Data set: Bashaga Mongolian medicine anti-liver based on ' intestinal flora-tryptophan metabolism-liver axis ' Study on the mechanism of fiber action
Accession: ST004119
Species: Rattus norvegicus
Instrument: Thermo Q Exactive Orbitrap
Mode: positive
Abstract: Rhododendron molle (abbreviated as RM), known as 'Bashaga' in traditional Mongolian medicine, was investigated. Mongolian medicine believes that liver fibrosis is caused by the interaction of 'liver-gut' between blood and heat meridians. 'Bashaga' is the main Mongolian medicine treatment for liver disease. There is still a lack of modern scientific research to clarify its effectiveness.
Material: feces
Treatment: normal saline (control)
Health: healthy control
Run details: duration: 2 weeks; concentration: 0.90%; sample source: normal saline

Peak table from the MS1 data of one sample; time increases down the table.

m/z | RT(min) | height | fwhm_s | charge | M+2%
257.175 | 3.88 | 5.8e5 | 13 | - | -
270.316 | 3.88 | 4.6e5 | 15 | - | -
341.248 | 3.88 | 3.9e5 | 15 | - | -
359.327 | 3.92 | 2.0e6 | 6 | - | -
440.195 | 3.92 | 7.6e5 | 9 | - | -
359.258 | 3.92 | 3.7e5 | 13 | - | -
613.359 | 3.92 | 3.7e5 | 15 | - | -
125.964 | 3.92 | 2.0e5 | 33 | - | -
141.091 | 3.92 | 1.8e5 | 50 | - | -
305.186 | 3.95 | 1.4e6 | 11 | - | -
473.326 | 3.95 | 8.8e5 | 17 | - | -
128.143 | 3.95 | 6.9e5 | 9 | - | -
373.306 | 3.95 | 6.5e5 | 9 | - | -
116.144 | 3.95 | 4.1e5 | 6 | - | -
299.237 | 3.95 | 2.5e5 | 15 | - | -
407.279 | 3.99 | 1.1e6 | 11 | 1 | -
401.338 | 4.02 | 8.0e5 | 11 | - | -
363.253 | 4.02 | 6.5e5 | 9 | - | -
369.226 | 4.02 | 6.4e5 | 17 | - | -
253.144 | 4.02 | 5.3e5 | 9 | - | -
408.395 | 4.02 | 5.3e5 | 11 | - | -
329.232 | 4.02 | 4.9e5 | 11 | - | -
401.269 | 4.02 | 3.4e5 | 9 | - | -
182.118 | 4.06 | 1.2e6 | 9 | - | -
417.264 | 4.06 | 5.3e5 | 15 | - | -
474.330 | 4.06 | 2.6e5 | 28 | - | -
399.253 | 4.06 | 2.6e5 | 26 | - | -
233.118 | 4.06 | 2.1e5 | 13 | - | -
457.257 | 4.06 | 1.8e5 | 13 | - | -
490.324 | 4.06 | 1.6e5 | 35 | - | -
433.295 | 4.06 | 1.3e5 | 13 | - | -
401.306 | 4.06 | 1.2e5 | 15 | - | -
190.086 | 4.10 | 1.6e6 | 9 | - | -
130.065 | 4.10 | 1.5e6 | 9 | - | -
277.144 | 4.10 | 8.7e5 | 11 | - | -
135.117 | 4.10 | 5.6e5 | 13 | - | -
383.258 | 4.10 | 1.6e5 | 30 | - | -
297.243 | 4.13 | 1.6e6 | 9 | - | -
246.059 | 4.13 | 1.4e6 | 7 | - | -
363.301 | 4.13 | 1.3e6 | 24 | 1 | -
279.232 | 4.13 | 1.2e6 | 11 | - | -
214.253 | 4.13 | 1.2e6 | 9 | - | -
367.332 | 4.13 | 9.7e5 | 9 | - | -
146.118 | 4.13 | 8.5e5 | 11 | - | -
333.264 | 4.13 | 7.4e5 | 7 | - | -
416.247 | 4.13 | 6.0e5 | 28 | - | -
125.987 | 4.13 | 5.5e5 | 18 | - | -
384.260 | 4.13 | 5.5e5 | 9 | - | -
487.342 | 4.13 | 3.7e5 | 13 | - | -
439.358 | 4.13 | 3.5e5 | 15 | - | -
357.279 | 4.13 | 3.4e5 | 9 | - | -
111.541 | 4.13 | 3.4e5 | 11 | - | -
417.226 | 4.13 | 3.2e5 | 15 | - | -
409.274 | 4.13 | 2.3e5 | 17 | - | -
183.989 | 4.13 | 2.2e5 | 18 | - | -
361.238 | 4.13 | 2.1e5 | 37 | - | -
108.023 | 4.13 | 1.8e5 | 31 | - | -
451.320 | 4.13 | 1.8e5 | 13 | - | -
123.049 | 4.13 | 1.5e5 | 15 | - | -
477.321 | 4.13 | 1.5e5 | 20 | - | -
125.060 | 4.13 | 1.4e5 | 24 | - | -
459.274 | 4.13 | 1.3e5 | 26 | - | -
153.128 | 4.13 | 1.2e5 | 18 | - | -
227.128 | 4.13 | 1.2e5 | 11 | - | -
203.143 | 4.13 | 1.1e5 | 20 | - | -
123.056 | 4.13 | 1.1e5 | 39 | - | -
150.092 | 4.17 | 1.8e6 | 7 | - | -
167.013 | 4.17 | 1.2e6 | 18 | - | -
333.243 | 4.17 | 7.5e5 | 13 | 1 | -
298.274 | 4.17 | 6.3e5 | 7 | - | -
102.536 | 4.17 | 5.3e5 | 20 | - | -
355.247 | 4.17 | 4.4e5 | 9 | - | -
199.976 | 4.17 | 4.1e5 | 18 | - | -
379.247 | 4.17 | 4.1e5 | 15 | - | -
433.332 | 4.17 | 3.5e5 | 20 | - | -
371.243 | 4.17 | 3.5e5 | 9 | - | -
469.332 | 4.17 | 3.3e5 | 18 | - | -
421.258 | 4.17 | 2.8e5 | 13 | - | -
471.347 | 4.17 | 2.8e5 | 39 | - | -
472.349 | 4.17 | 2.6e5 | 9 | - | -
501.320 | 4.17 | 2.3e5 | 26 | - | -
220.155 | 4.17 | 2.3e5 | 18 | - | -
151.036 | 4.17 | 2.2e5 | 15 | - | -
143.107 | 4.17 | 2.2e5 | 15 | - | -
186.981 | 4.17 | 2.2e5 | 22 | - | -
370.259 | 4.17 | 2.2e5 | 9 | - | -
305.211 | 4.17 | 1.8e5 | 39 | - | -
104.031 | 4.17 | 1.5e5 | 18 | - | -
305.175 | 4.17 | 1.3e5 | 15 | - | -
341.211 | 4.17 | 1.3e5 | 15 | - | -
225.148 | 4.17 | 1.2e5 | 20 | - | -
229.144 | 4.24 | 2.4e5 | 15 | - | -
249.185 | 4.28 | 2.0e6 | 9 | - | -
110.522 | 4.28 | 1.5e6 | 24 | - | -
285.665 | 4.28 | 1.3e6 | 7 | - | -
353.231 | 4.28 | 1.0e6 | 17 | - | -
293.651 | 4.28 | 1.0e6 | 7 | - | -
267.196 | 4.28 | 8.7e5 | 9 | - | -
267.159 | 4.28 | 8.1e5 | 9 | - | -
123.044 | 4.28 | 7.2e5 | 9 | - | -
138.996 | 4.28 | 6.5e5 | 17 | - | -
325.200 | 4.28 | 6.1e5 | 9 | - | -
172.957 | 4.28 | 5.6e5 | 17 | - | -
395.241 | 4.28 | 5.4e5 | 9 | - | -
249.149 | 4.28 | 4.4e5 | 11 | - | -
351.253 | 4.28 | 4.4e5 | 9 | - | -
285.206 | 4.28 | 3.6e5 | 7 | - | -
487.305 | 4.28 | 3.5e5 | 13 | - | -
547.361 | 4.28 | 3.5e5 | 13 | - | -
270.066 | 4.28 | 3.1e5 | 7 | - | -
229.040 | 4.28 | 3.0e5 | 7 | - | -
180.990 | 4.28 | 2.9e5 | 18 | - | -
270.316 | 4.28 | 2.8e5 | 15 | - | -
147.044 | 4.28 | 2.6e5 | 15 | - | -
383.277 | 4.28 | 2.6e5 | 28 | - | -
213.983 | 4.28 | 2.3e5 | 17 | - | -
165.128 | 4.28 | 2.2e5 | 17 | - | -
278.220 | 4.28 | 2.2e5 | 17 | - | -
174.954 | 4.28 | 2.0e5 | 17 | - | -
385.274 | 4.28 | 2.0e5 | 17 | - | -
315.232 | 4.28 | 2.0e5 | 20 | - | -
224.012 | 4.28 | 2.0e5 | 26 | - | -
159.969 | 4.28 | 2.0e5 | 20 | - | -
107.050 | 4.28 | 1.9e5 | 7 | - | -
383.242 | 4.28 | 1.8e5 | 24 | - | -
338.241 | 4.28 | 1.7e5 | 20 | - | -
261.185 | 4.28 | 1.5e5 | 20 | - | -
427.357 | 4.28 | 1.5e5 | 20 | - | -
155.987 | 4.28 | 1.3e5 | 24 | - | -
354.932 | 4.28 | 1.1e5 | 22 | - | -
437.302 | 4.31 | 1.8e6 | 9 | - | -
383.327 | 4.31 | 1.6e6 | 9 | - | -
391.285 | 4.31 | 1.5e6 | 11 | 1 | -
365.317 | 4.31 | 1.4e6 | 7 | 1 | -
429.118 | 4.31 | 1.2e6 | 9 | - | -
431.316 | 4.31 | 1.0e6 | 9 | - | -
337.253 | 4.31 | 9.9e5 | 9 | - | -
277.144 | 4.31 | 8.5e5 | 9 | - | -
443.316 | 4.31 | 8.1e5 | 13 | 1 | -
415.321 | 4.31 | 7.7e5 | 11 | 1 | -
329.247 | 4.31 | 6.7e5 | 6 | - | -
455.277 | 4.31 | 6.1e5 | 35 | - | -
489.321 | 4.31 | 5.8e5 | 22 | - | -
471.311 | 4.31 | 5.5e5 | 24 | 1 | -
442.280 | 4.31 | 5.5e5 | 9 | - | -
294.651 | 4.31 | 4.9e5 | 9 | - | -
133.065 | 4.31 | 4.6e5 | 11 | - | -
425.305 | 4.31 | 4.1e5 | 26 | - | -
491.336 | 4.31 | 4.1e5 | 7 | - | -
307.191 | 4.31 | 3.7e5 | 11 | - | -
260.259 | 4.31 | 3.7e5 | 9 | - | -
503.337 | 4.31 | 3.5e5 | 11 | - | -
343.264 | 4.31 | 3.4e5 | 9 | - | -
207.065 | 4.31 | 3.4e5 | 11 | - | -
470.276 | 4.31 | 3.3e5 | 17 | - | -
485.326 | 4.31 | 2.7e5 | 11 | - | -
486.328 | 4.31 | 2.6e5 | 11 | - | -
313.216 | 4.31 | 2.6e5 | 11 | - | -
469.295 | 4.31 | 2.5e5 | 11 | - | -
311.237 | 4.31 | 2.5e5 | 6 | - | -
167.999 | 4.31 | 1.8e5 | 30 | - | -
439.285 | 4.31 | 1.5e5 | 22 | - | -
153.055 | 4.31 | 1.3e5 | 83 | - | -
189.127 | 4.31 | 1.2e5 | 17 | - | -
467.316 | 4.35 | 1.6e5 | 30 | - | -
334.295 | 4.39 | 1.3e6 | 7 | 1 | -
250.112 | 4.39 | 9.0e5 | 9 | - | -
209.081 | 4.39 | 8.0e5 | 9 | - | -
151.076 | 4.39 | 6.1e5 | 11 | - | -
411.326 | 4.39 | 5.0e5 | 15 | - | -
144.138 | 4.39 | 4.4e5 | 9 | - | -
362.327 | 4.42 | 1.0e6 | 11 | - | -
140.082 | 4.42 | 4.8e5 | 20 | - | -
123.080 | 4.42 | 4.5e5 | 11 | - | -
403.353 | 4.42 | 2.9e5 | 9 | - | -
113.071 | 4.42 | 2.4e5 | 26 | - | -
167.143 | 4.46 | 1.8e6 | 9 | - | -
185.154 | 4.46 | 1.6e6 | 9 | - | -
149.133 | 4.46 | 1.1e6 | 11 | - | -
136.022 | 4.46 | 5.2e5 | 15 | - | -
316.285 | 4.46 | 3.0e5 | 9 | - | -
239.128 | 4.46 | 1.6e5 | 11 | - | -
358.168 | 4.50 | 1.8e6 | 7 | 1 | -
209.154 | 4.50 | 1.5e6 | 9 | - | -
326.105 | 4.50 | 1.5e6 | 9 | - | -
315.253 | 4.50 | 1.0e6 | 11 | 1 | -
595.349 | 4.50 | 8.0e5 | 15 | 1 | -
347.258 | 4.50 | 7.6e5 | 15 | - | -
355.296 | 4.50 | 7.5e5 | 9 | - | -
333.264 | 4.50 | 7.0e5 | 11 | - | -
272.259 | 4.50 | 6.5e5 | 11 | - | -
227.164 | 4.50 | 5.5e5 | 9 | - | -
119.086 | 4.50 | 5.0e5 | 11 | - | -
373.306 | 4.50 | 4.6e5 | 13 | - | -
367.132 | 4.50 | 4.4e5 | 9 | - | -
325.274 | 4.50 | 3.9e5 | 9 | - | -
303.171 | 4.50 | 3.7e5 | 7 | - | -
411.359 | 4.50 | 3.7e5 | 11 | - | -
307.263 | 4.50 | 3.3e5 | 22 | - | -
186.222 | 4.50 | 3.1e5 | 11 | - | -
